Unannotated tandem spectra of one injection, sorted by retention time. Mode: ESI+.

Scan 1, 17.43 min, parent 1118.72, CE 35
[648.12 , 13; 664.76 , 12; 741.68 , 11; 855.36 , 14; 892.39 , 11; 915.88 , 10; 923.73 , 21; 984.35 , 10; 1030.41 , 11; 1040.39 , 10; 1043.49 , 10; 1058.73 , 11; 1072.46 , 16; 1076.34 , 11; 1083.52 , 12; 1086.18 , 10; 1087.77 , 33; 1099.12 , 37; 1100.18 , 31; 1100.98 , 36; 1101.30 , 100; 1101.72 , 36]

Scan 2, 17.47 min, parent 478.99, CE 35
[301.06 , 6; 302.05 , 2; 433.96 , 1; 436.96 , 1; 437.83 , 100; 438.87 , 17; 455.29 , 9; 455.57 , 7; 456.22 , 1; 461.09 , 1; 462.04 , 2]

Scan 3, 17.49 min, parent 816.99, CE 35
[241.98 , 6; 243.98 , 5; 343.72 , 10; 345.98 , 18; 347.94 , 8; 437.91 , 45; 438.92 , 12; 439.89 , 100; 440.90 , 18; 441.87 , 53; 442.87 , 6; 443.89 , 5; 455.82 , 4; 457.46 , 6; 458.60 , 4; 459.59 , 4; 531.65 , 4; 531.92 , 5; 533.86 , 13; 534.82 , 7; 619.03 , 8; 620.97 , 4]

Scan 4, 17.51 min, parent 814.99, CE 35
[241.93 , 10; 244.04 , 6; 343.90 , 16; 345.89 , 17; 347.92 , 4; 403.68 , 4; 437.91 , 73; 438.95 , 12; 439.88 , 100; 440.86 , 11; 441.08 , 6; 441.84 , 20; 455.49 , 6; 457.30 , 4; 457.65 , 7; 531.81 , 8; 533.50 , 4; 533.85 , 17; 535.92 , 4; 617.00 , 8; 618.99 , 7; 796.32 , 4]

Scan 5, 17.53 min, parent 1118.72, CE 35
[401.12 , 8; 665.06 , 12; 783.66 , 10; 844.64 , 14; 873.69 , 12; 932.76 , 15; 956.78 , 13; 966.15 , 18; 977.00 , 13; 987.52 , 17; 1003.82 , 9; 1004.36 , 10; 1043.31 , 14; 1043.46 , 13; 1051.86 , 8; 1071.13 , 11; 1072.51 , 9; 1081.49 , 12; 1099.23 , 8; 1100.97 , 28; 1101.37 , 100; 1102.05 , 14]

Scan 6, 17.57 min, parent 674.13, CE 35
[233.07 , 61; 234.09 , 11; 241.91 , 4; 294.91 , 9; 295.08 , 10; 297.00 , 100; 298.05 , 22; 299.00 , 48; 300.04 , 4; 315.90 , 4; 316.34 , 5; 316.60 , 5; 345.68 , 4; 437.74 , 4; 437.90 , 4; 439.89 , 41; 440.84 , 7; 441.89 , 16; 626.69 , 4; 627.52 , 4; 633.40 , 4; 655.00 , 4]

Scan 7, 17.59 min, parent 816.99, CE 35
[241.97 , 7; 243.92 , 5; 343.86 , 7; 345.82 , 16; 347.87 , 7; 437.87 , 45; 438.98 , 7; 439.82 , 100; 440.79 , 15; 441.86 , 47; 442.77 , 5; 442.91 , 6; 457.48 , 9; 533.79 , 11; 534.08 , 11; 534.94 , 4; 535.79 , 5; 616.96 , 4; 620.93 , 5; 736.31 , 9; 769.69 , 4; 770.77 , 4]

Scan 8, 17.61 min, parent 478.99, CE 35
[301.09 , 14; 302.00 , 2; 432.99 , 1; 434.91 , 1; 436.67 , 2; 437.83 , 100; 438.78 , 18; 455.01 , 3; 455.36 , 7; 455.67 , 7; 456.50 , 2]

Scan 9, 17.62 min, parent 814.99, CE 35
[241.95 , 11; 243.82 , 5; 343.82 , 16; 344.86 , 6; 345.85 , 18; 437.81 , 79; 438.69 , 9; 438.95 , 10; 439.85 , 100; 440.87 , 11; 441.87 , 27; 455.36 , 6; 457.15 , 6; 457.51 , 7; 457.76 , 7; 531.65 , 5; 531.89 , 13; 532.92 , 5; 533.90 , 12; 616.97 , 6; 619.01 , 7; 796.25 , 6]

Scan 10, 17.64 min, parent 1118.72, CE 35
[428.64 , 19; 711.40 , 20; 737.63 , 25; 850.77 , 18; 891.24 , 28; 892.03 , 16; 905.67 , 15; 994.66 , 18; 1003.94 , 13; 1014.68 , 25; 1019.48 , 17; 1025.60 , 19; 1032.31 , 14; 1042.55 , 13; 1054.24 , 15; 1071.40 , 21; 1083.51 , 21; 1090.64 , 35; 1099.15 , 33; 1100.86 , 22; 1101.24 , 97; 1101.49 , 100]

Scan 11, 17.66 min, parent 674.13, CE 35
[219.00 , 5; 233.06 , 53; 234.09 , 13; 294.93 , 6; 295.09 , 10; 297.01 , 100; 298.08 , 18; 299.07 , 56; 300.14 , 7; 314.52 , 5; 314.75 , 5; 316.74 , 5; 438.88 , 6; 439.82 , 29; 440.88 , 5; 441.75 , 13; 441.95 , 18; 457.48 , 6; 559.15 , 4; 626.59 , 6; 645.12 , 5; 656.50 , 5]

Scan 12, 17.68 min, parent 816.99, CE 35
[241.86 , 7; 243.99 , 6; 341.95 , 6; 343.88 , 13; 345.90 , 20; 347.83 , 9; 437.83 , 49; 438.89 , 14; 439.87 , 100; 440.92 , 14; 441.17 , 9; 441.91 , 53; 443.90 , 12; 457.04 , 5; 457.49 , 7; 459.64 , 5; 533.86 , 17; 534.81 , 6; 535.87 , 12; 619.04 , 10; 786.36 , 5; 786.76 , 6]

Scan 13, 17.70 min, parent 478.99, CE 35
[301.09 , 14; 302.10 , 2; 431.74 , 2; 432.04 , 1; 432.71 , 4; 432.95 , 5; 433.87 , 1; 436.71 , 2; 436.98 , 1; 437.90 , 100; 438.86 , 18; 454.24 , 1; 454.52 , 1; 455.50 , 10; 456.47 , 2]

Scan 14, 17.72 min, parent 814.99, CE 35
[241.96 , 10; 243.92 , 8; 343.92 , 18; 345.92 , 21; 347.90 , 6; 437.86 , 85; 438.91 , 20; 439.82 , 100; 440.81 , 15; 441.82 , 26; 455.36 , 4; 457.38 , 10; 457.68 , 5; 531.73 , 7; 532.08 , 4; 533.90 , 13; 534.91 , 5; 617.04 , 4; 618.08 , 4; 619.08 , 7; 767.68 , 5; 768.89 , 4]

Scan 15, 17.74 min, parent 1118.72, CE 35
[487.27 , 10; 737.95 , 11; 841.60 , 11; 891.77 , 22; 930.49 , 12; 950.55 , 8; 986.91 , 12; 1021.60 , 15; 1042.85 , 21; 1043.36 , 24; 1066.36 , 9; 1071.55 , 15; 1071.72 , 14; 1072.21 , 12; 1072.76 , 12; 1073.21 , 10; 1098.85 , 15; 1099.41 , 11; 1099.75 , 16; 1100.73 , 10; 1101.31 , 100; 1101.87 , 23]

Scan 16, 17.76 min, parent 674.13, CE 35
[219.11 , 4; 231.05 , 5; 233.14 , 45; 234.13 , 13; 295.08 , 6; 297.01 , 100; 298.05 , 22; 298.96 , 47; 300.19 , 4; 314.56 , 6; 314.73 , 6; 316.81 , 4; 437.86 , 4; 438.98 , 5; 439.87 , 32; 440.93 , 6; 441.68 , 8; 441.86 , 12; 627.67 , 6; 654.72 , 4; 655.53 , 4; 660.67 , 5]

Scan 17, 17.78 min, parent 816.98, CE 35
[241.90 , 8; 244.00 , 6; 343.66 , 6; 343.99 , 6; 345.94 , 17; 347.78 , 12; 437.89 , 41; 438.86 , 10; 439.83 , 100; 440.90 , 16; 441.86 , 36; 443.91 , 8; 455.34 , 5; 455.60 , 6; 456.89 , 4; 457.51 , 6; 531.88 , 6; 533.82 , 13; 535.91 , 8; 618.82 , 4; 619.08 , 5; 786.47 , 4]

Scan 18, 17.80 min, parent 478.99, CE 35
[301.07 , 1; 431.79 , 2; 432.77 , 8; 433.80 , 2; 436.49 , 1; 436.88 , 2; 437.91 , 100; 438.90 , 18; 454.50 , 1; 455.32 , 8; 455.66 , 9; 456.55 , 1]

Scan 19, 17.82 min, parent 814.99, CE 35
[241.87 , 6; 242.10 , 6; 243.96 , 3; 343.90 , 16; 345.82 , 21; 347.87 , 4; 437.92 , 66; 438.88 , 13; 439.92 , 100; 440.88 , 12; 441.74 , 13; 441.96 , 18; 455.04 , 4; 455.48 , 7; 457.23 , 6; 457.56 , 4; 531.85 , 15; 533.93 , 14; 536.05 , 3; 617.01 , 3; 618.90 , 6; 768.76 , 4]

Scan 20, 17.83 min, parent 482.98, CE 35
[297.01 , 6; 367.91 , 2; 368.90 , 2; 435.13 , 1; 435.74 , 4; 436.75 , 2; 437.84 , 1; 439.91 , 5; 440.87 , 37; 441.88 , 100; 442.91 , 21; 443.83 , 2; 445.91 , 1; 457.35 , 1; 458.41 , 4; 458.79 , 4; 459.38 , 11; 460.58 , 2; 462.96 , 2; 463.61 , 1; 463.98 , 1; 464.90 , 1]

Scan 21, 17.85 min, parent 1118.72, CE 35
[363.15 , 12; 682.49 , 13; 793.94 , 15; 873.15 , 12; 875.70 , 15; 893.36 , 14; 899.04 , 25; 913.77 , 17; 954.76 , 12; 956.57 , 18; 980.78 , 18; 1007.57 , 12; 1051.82 , 13; 1068.18 , 17; 1071.65 , 12; 1080.90 , 12; 1094.23 , 14; 1094.97 , 15; 1099.22 , 15; 1099.45 , 18; 1100.50 , 10; 1101.41 , 100]

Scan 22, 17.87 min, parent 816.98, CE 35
[242.03 , 6; 243.96 , 7; 343.85 , 11; 345.90 , 17; 347.80 , 8; 437.91 , 42; 438.91 , 10; 439.86 , 100; 440.87 , 17; 441.83 , 37; 443.00 , 7; 443.85 , 6; 457.46 , 6; 457.76 , 7; 531.65 , 5; 531.86 , 5; 533.83 , 15; 535.83 , 5; 618.74 , 5; 619.00 , 7; 679.86 , 5; 786.29 , 5]

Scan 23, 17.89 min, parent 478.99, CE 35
[431.81 , 5; 432.82 , 17; 433.72 , 2; 433.91 , 2; 436.77 , 1; 437.08 , 1; 437.91 , 100; 438.86 , 16; 454.86 , 3; 455.51 , 8; 456.55 , 3; 459.89 , 1; 460.83 , 1; 460.98 , 1]

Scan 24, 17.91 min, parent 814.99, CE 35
[241.99 , 8; 243.87 , 3; 341.86 , 4; 343.83 , 19; 344.86 , 3; 345.91 , 11; 437.91 , 80; 438.81 , 14; 439.90 , 100; 440.95 , 8; 441.90 , 27; 455.68 , 7; 457.11 , 7; 457.34 , 8; 531.70 , 9; 531.91 , 10; 533.91 , 14; 535.85 , 5; 617.00 , 5; 619.05 , 9; 743.12 , 4; 790.62 , 4]

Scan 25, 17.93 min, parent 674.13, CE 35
[231.10 , 3; 233.05 , 40; 234.01 , 8; 295.02 , 11; 295.99 , 4; 297.00 , 100; 298.00 , 18; 299.01 , 42; 300.03 , 4; 314.62 , 4; 345.78 , 4; 437.86 , 12; 438.78 , 4; 439.82 , 25; 440.84 , 5; 441.70 , 6; 441.95 , 8; 457.28 , 4; 626.82 , 3; 627.79 , 3; 628.74 , 3; 656.63 , 3]

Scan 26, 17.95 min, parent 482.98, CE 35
[297.05 , 4; 297.90 , 1; 298.16 , 1; 321.76 , 1; 322.05 , 1; 396.14 , 1; 435.79 , 3; 435.99 , 2; 436.87 , 2; 438.04 , 2; 439.75 , 4; 439.98 , 4; 440.87 , 31; 441.88 , 100; 442.95 , 19; 458.00 , 2; 458.37 , 3; 458.64 , 4; 459.22 , 7; 459.62 , 6; 460.28 , 2; 460.53 , 2]

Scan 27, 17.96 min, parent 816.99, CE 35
[241.95 , 7; 343.77 , 9; 344.00 , 8; 345.95 , 19; 346.91 , 3; 347.87 , 8; 437.92 , 42; 438.93 , 7; 439.86 , 100; 440.87 , 13; 441.86 , 42; 442.95 , 4; 443.83 , 3; 456.32 , 3; 457.34 , 5; 457.71 , 3; 459.32 , 3; 459.55 , 3; 531.90 , 8; 533.85 , 13; 535.88 , 7; 619.00 , 6]

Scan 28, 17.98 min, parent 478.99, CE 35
[334.78 , 1; 431.87 , 4; 432.87 , 17; 433.74 , 2; 433.98 , 2; 436.66 , 1; 437.89 , 100; 438.90 , 14; 454.55 , 1; 455.52 , 8; 456.38 , 2; 460.56 , 1; 460.76 , 1; 461.00 , 1]

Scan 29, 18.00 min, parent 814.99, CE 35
[241.93 , 8; 243.91 , 4; 341.82 , 6; 343.92 , 21; 345.87 , 14; 347.90 , 4; 437.91 , 86; 438.86 , 15; 439.91 , 100; 440.87 , 16; 441.92 , 30; 455.03 , 7; 455.43 , 8; 457.23 , 5; 457.49 , 4; 531.94 , 18; 533.82 , 14; 535.91 , 6; 616.83 , 4; 617.04 , 5; 618.97 , 6; 804.41 , 7]

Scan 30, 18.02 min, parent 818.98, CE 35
[241.95 , 9; 243.92 , 6; 343.70 , 7; 343.94 , 6; 345.82 , 19; 347.95 , 13; 437.88 , 21; 439.82 , 100; 440.87 , 15; 441.88 , 81; 442.96 , 15; 443.92 , 22; 457.25 , 6; 457.60 , 5; 459.35 , 6; 459.63 , 6; 533.96 , 14; 534.89 , 4; 535.85 , 12; 618.94 , 6; 620.83 , 4; 621.07 , 5]

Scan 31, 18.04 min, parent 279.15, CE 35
[142.03 , 2; 144.90 , 2; 162.64 , 1; 162.98 , 3; 165.99 , 1; 166.92 , 1; 179.96 , 7; 230.48 , 1; 232.86 , 1; 236.93 , 4; 237.92 , 2; 238.84 , 2; 239.08 , 2; 261.05 , 2; 261.99 , 100; 263.04 , 12]

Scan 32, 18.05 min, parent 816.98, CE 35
[241.93 , 9; 243.94 , 4; 343.92 , 11; 345.87 , 18; 347.90 , 9; 437.89 , 44; 438.87 , 10; 439.87 , 100; 440.92 , 16; 441.92 , 49; 442.96 , 5; 443.90 , 6; 457.20 , 6; 457.36 , 6; 457.59 , 6; 459.56 , 4; 531.87 , 8; 533.87 , 17; 535.88 , 8; 616.87 , 4; 618.96 , 6; 621.08 , 4]

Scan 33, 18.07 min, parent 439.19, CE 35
[144.90 , 8; 162.77 , 13; 241.97 , 5; 260.00 , 100; 260.91 , 5; 261.13 , 6; 288.52 , 5; 288.81 , 7; 306.02 , 4; 323.92 , 4; 324.81 , 30; 325.80 , 4; 373.04 , 6; 373.47 , 4; 393.10 , 3; 396.72 , 5; 397.68 , 3; 420.08 , 4; 420.87 , 3; 421.14 , 4; 421.46 , 5; 422.03 , 11]

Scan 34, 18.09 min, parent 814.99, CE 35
[241.99 , 8; 243.99 , 6; 343.93 , 19; 344.90 , 3; 345.90 , 19; 347.88 , 5; 437.86 , 100; 438.87 , 13; 439.87 , 91; 440.87 , 10; 441.88 , 23; 455.33 , 5; 455.58 , 5; 457.23 , 4; 457.60 , 7; 531.86 , 10; 533.86 , 10; 534.99 , 3; 617.01 , 9; 619.07 , 6; 620.99 , 3; 722.68 , 3]

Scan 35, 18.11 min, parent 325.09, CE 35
[184.97 , 17; 212.08 , 7; 224.89 , 9; 226.95 , 5; 242.30 , 4; 268.01 , 100; 269.09 , 22; 279.87 , 23; 280.91 , 9; 281.91 , 48; 282.85 , 11; 283.77 , 5; 284.88 , 4; 294.05 , 5; 304.03 , 4; 304.40 , 6; 305.54 , 4; 305.79 , 4; 306.07 , 7; 306.92 , 6; 307.62 , 5; 314.31 , 5]

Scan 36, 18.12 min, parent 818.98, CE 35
[241.87 , 8; 243.92 , 7; 343.82 , 6; 345.92 , 20; 347.94 , 17; 437.87 , 17; 439.91 , 100; 440.87 , 24; 441.96 , 100; 442.91 , 15; 443.90 , 21; 457.50 , 7; 457.78 , 6; 459.72 , 5; 533.73 , 12; 533.94 , 13; 535.90 , 14; 618.95 , 8; 620.74 , 6; 621.02 , 6; 679.76 , 5; 722.65 , 7]

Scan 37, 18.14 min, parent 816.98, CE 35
[241.90 , 9; 243.83 , 4; 243.99 , 4; 341.93 , 4; 343.74 , 11; 343.93 , 11; 345.91 , 18; 347.82 , 11; 437.90 , 46; 438.86 , 8; 439.86 , 100; 440.84 , 18; 441.91 , 54; 442.90 , 9; 443.90 , 6; 457.18 , 5; 457.54 , 6; 532.00 , 5; 533.86 , 15; 535.88 , 10; 618.87 , 5; 619.14 , 5]

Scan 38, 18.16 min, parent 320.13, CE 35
[108.88 , 14; 140.95 , 100; 141.92 , 2; 158.01 , 1; 180.03 , 6; 207.00 , 2; 231.05 , 2; 238.02 , 2; 261.90 , 2; 266.88 , 22; 273.01 , 5; 275.93 , 2; 277.81 , 4; 278.76 , 3; 279.09 , 2; 279.54 , 3; 279.84 , 2; 298.35 , 2; 299.62 , 1; 301.09 , 2; 302.82 , 54; 303.92 , 1]

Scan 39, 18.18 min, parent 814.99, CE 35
[242.01 , 9; 243.92 , 4; 309.90 , 3; 343.85 , 15; 345.94 , 21; 437.95 , 90; 438.90 , 10; 439.90 , 100; 440.88 , 11; 441.82 , 21; 455.63 , 5; 457.61 , 7; 531.92 , 10; 532.62 , 3; 532.87 , 5; 533.81 , 12; 616.98 , 5; 619.04 , 5; 720.73 , 4; 722.81 , 3; 768.56 , 4; 769.21 , 3]

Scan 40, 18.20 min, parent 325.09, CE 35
[184.96 , 11; 211.97 , 4; 226.90 , 3; 268.09 , 100; 269.09 , 18; 270.04 , 4; 279.92 , 10; 280.99 , 3; 281.90 , 15; 282.89 , 8; 283.75 , 6; 284.82 , 3; 294.04 , 5; 294.93 , 3; 303.30 , 3; 304.49 , 4; 304.91 , 5; 305.33 , 3; 305.59 , 3; 305.88 , 3; 306.93 , 5; 314.96 , 3]

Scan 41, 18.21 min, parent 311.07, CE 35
[148.97 , 67; 176.89 , 11; 184.90 , 81; 194.90 , 9; 201.91 , 9; 202.08 , 9; 203.90 , 33; 209.03 , 11; 210.97 , 9; 243.96 , 34; 245.04 , 11; 245.95 , 89; 246.91 , 24; 247.91 , 13; 253.05 , 10; 267.82 , 59; 268.91 , 9; 269.73 , 19; 269.90 , 18; 281.90 , 100; 282.87 , 13; 283.92 , 35]

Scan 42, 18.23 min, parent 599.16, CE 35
[311.08 , 100]

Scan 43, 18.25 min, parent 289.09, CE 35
[126.92 , 100; 127.91 , 3]

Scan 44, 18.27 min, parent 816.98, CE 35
[242.04 , 8; 243.96 , 5; 341.82 , 3; 343.91 , 13; 345.91 , 21; 347.96 , 5; 437.91 , 39; 438.95 , 12; 439.90 , 100; 440.90 , 16; 441.81 , 44; 442.93 , 6; 443.72 , 4; 455.36 , 4; 457.29 , 5; 531.83 , 6; 532.94 , 4; 533.86 , 15; 534.76 , 5; 535.84 , 5; 618.96 , 5; 770.72 , 3]

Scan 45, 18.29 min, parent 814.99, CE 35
[242.00 , 11; 343.86 , 15; 344.90 , 3; 345.91 , 16; 347.85 , 5; 437.95 , 86; 438.93 , 18; 439.86 , 100; 440.88 , 9; 441.90 , 31; 455.55 , 6; 455.73 , 7; 456.88 , 6; 457.24 , 6; 457.60 , 9; 531.74 , 10; 531.93 , 10; 533.87 , 14; 616.92 , 5; 618.93 , 6; 619.09 , 7; 650.67 , 4]

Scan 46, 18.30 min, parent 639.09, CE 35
[314.91 , 23; 350.93 , 30; 378.64 , 3; 378.86 , 3; 431.11 , 2; 475.40 , 1; 475.93 , 2; 476.73 , 100; 477.70 , 3; 478.02 , 2; 492.59 , 2; 494.92 , 2; 512.91 , 29; 513.65 , 2; 513.90 , 9; 591.72 , 3; 592.75 , 5; 608.64 , 3; 615.67 , 2; 619.05 , 2; 620.89 , 2; 628.59 , 2]

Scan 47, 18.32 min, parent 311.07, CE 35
[148.86 , 80; 149.89 , 6; 176.95 , 5; 184.96 , 100; 185.92 , 6; 203.72 , 7; 204.00 , 8; 208.98 , 8; 210.01 , 8; 243.73 , 7; 244.00 , 7; 245.00 , 6; 245.92 , 25; 246.95 , 10; 247.97 , 6; 267.83 , 23; 268.77 , 4; 269.83 , 11; 281.91 , 41; 282.89 , 6; 283.68 , 7; 283.88 , 16]

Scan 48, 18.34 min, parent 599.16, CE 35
[311.00 , 100]

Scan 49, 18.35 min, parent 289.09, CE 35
[126.94 , 100; 127.95 , 3]

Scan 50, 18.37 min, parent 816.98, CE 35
[241.95 , 8; 243.92 , 5; 343.79 , 8; 343.99 , 8; 345.92 , 18; 347.78 , 6; 347.99 , 6; 437.83 , 45; 438.87 , 7; 439.87 , 100; 440.82 , 16; 441.02 , 14; 441.87 , 40; 442.83 , 6; 457.64 , 7; 457.80 , 5; 531.74 , 6; 533.78 , 12; 533.99 , 11; 535.82 , 6; 535.99 , 7; 619.03 , 9]

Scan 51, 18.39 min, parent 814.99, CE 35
[242.04 , 10; 243.94 , 4; 341.74 , 6; 341.91 , 8; 343.84 , 18; 345.92 , 16; 347.65 , 4; 437.88 , 67; 438.70 , 11; 438.95 , 13; 439.87 , 100; 440.89 , 11; 441.84 , 25; 455.52 , 5; 457.63 , 8; 531.91 , 9; 533.61 , 6; 533.94 , 14; 535.76 , 4; 616.93 , 5; 619.04 , 7; 651.83 , 5]

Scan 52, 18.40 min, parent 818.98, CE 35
[241.96 , 6; 243.95 , 7; 343.87 , 9; 345.84 , 18; 347.86 , 14; 437.86 , 18; 439.18 , 4; 439.90 , 96; 440.92 , 21; 441.90 , 100; 442.91 , 15; 443.87 , 20; 457.18 , 4; 457.51 , 5; 457.75 , 5; 459.58 , 4; 531.88 , 4; 533.90 , 13; 534.87 , 4; 535.87 , 13; 618.94 , 5; 620.97 , 6]

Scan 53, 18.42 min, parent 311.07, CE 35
[148.91 , 74; 149.99 , 7; 176.74 , 7; 176.94 , 8; 184.96 , 100; 185.96 , 10; 201.83 , 8; 203.86 , 16; 208.99 , 11; 210.91 , 8; 243.95 , 27; 245.01 , 7; 245.86 , 53; 246.02 , 53; 246.91 , 12; 267.88 , 40; 269.79 , 15; 281.89 , 53; 282.78 , 8; 282.99 , 7; 283.74 , 12; 283.99 , 17]

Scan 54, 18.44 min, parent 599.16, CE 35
[310.92 , 100]

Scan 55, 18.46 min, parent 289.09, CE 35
[126.90 , 100; 127.85 , 3]

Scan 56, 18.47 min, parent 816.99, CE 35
[241.93 , 9; 243.99 , 4; 341.84 , 4; 342.03 , 5; 343.87 , 11; 345.90 , 19; 347.93 , 5; 437.88 , 46; 438.85 , 11; 439.85 , 100; 440.83 , 16; 441.90 , 46; 442.92 , 4; 443.89 , 5; 455.33 , 3; 457.50 , 7; 531.81 , 6; 533.91 , 17; 535.87 , 6; 617.04 , 4; 618.93 , 5; 620.99 , 4]

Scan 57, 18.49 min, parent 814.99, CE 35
[241.96 , 9; 243.99 , 4; 341.82 , 6; 343.89 , 14; 345.94 , 17; 347.76 , 3; 348.00 , 3; 437.91 , 84; 438.85 , 14; 439.83 , 100; 440.83 , 8; 441.78 , 17; 455.20 , 4; 455.49 , 4; 455.81 , 3; 457.25 , 5; 457.59 , 6; 531.87 , 9; 533.86 , 13; 616.87 , 5; 619.04 , 5; 620.88 , 3]

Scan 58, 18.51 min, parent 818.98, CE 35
[241.88 , 4; 243.93 , 5; 343.93 , 7; 345.93 , 19; 347.89 , 13; 349.81 , 4; 437.94 , 16; 438.87 , 6; 439.92 , 100; 440.92 , 17; 441.90 , 88; 442.87 , 13; 443.90 , 14; 457.49 , 5; 459.16 , 4; 459.44 , 4; 533.88 , 11; 534.84 , 4; 535.89 , 14; 618.95 , 7; 621.01 , 5; 722.89 , 4]

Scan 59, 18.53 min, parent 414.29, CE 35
[119.96 , 2; 165.99 , 28; 166.93 , 2; 172.97 , 8; 248.98 , 100; 249.95 , 6; 267.90 , 3; 301.13 , 2; 345.83 , 2; 366.91 , 2; 367.78 , 2; 368.82 , 4; 369.00 , 4; 371.68 , 8; 372.81 , 3; 373.74 , 14; 391.37 , 2; 391.71 , 2; 395.05 , 2; 395.96 , 3; 397.00 , 2; 402.12 , 2]

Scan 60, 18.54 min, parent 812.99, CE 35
[241.92 , 10; 343.80 , 11; 344.09 , 9; 345.87 , 11; 437.90 , 82; 438.93 , 13; 439.90 , 56; 457.33 , 10; 531.77 , 13; 532.00 , 11; 666.84 , 10; 680.28 , 14; 680.75 , 52; 681.16 , 17; 723.73 , 9; 736.26 , 17; 737.19 , 100; 737.73 , 46; 788.91 , 24; 794.40 , 9; 802.77 , 34; 803.42 , 9]

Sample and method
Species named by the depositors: Lotus japonicus
Instrument: LTQ-FT (Thermo Fisher Scientific)
This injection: organism: Lotus japonicus; ecotype: MG-20; tissue: stem
Study: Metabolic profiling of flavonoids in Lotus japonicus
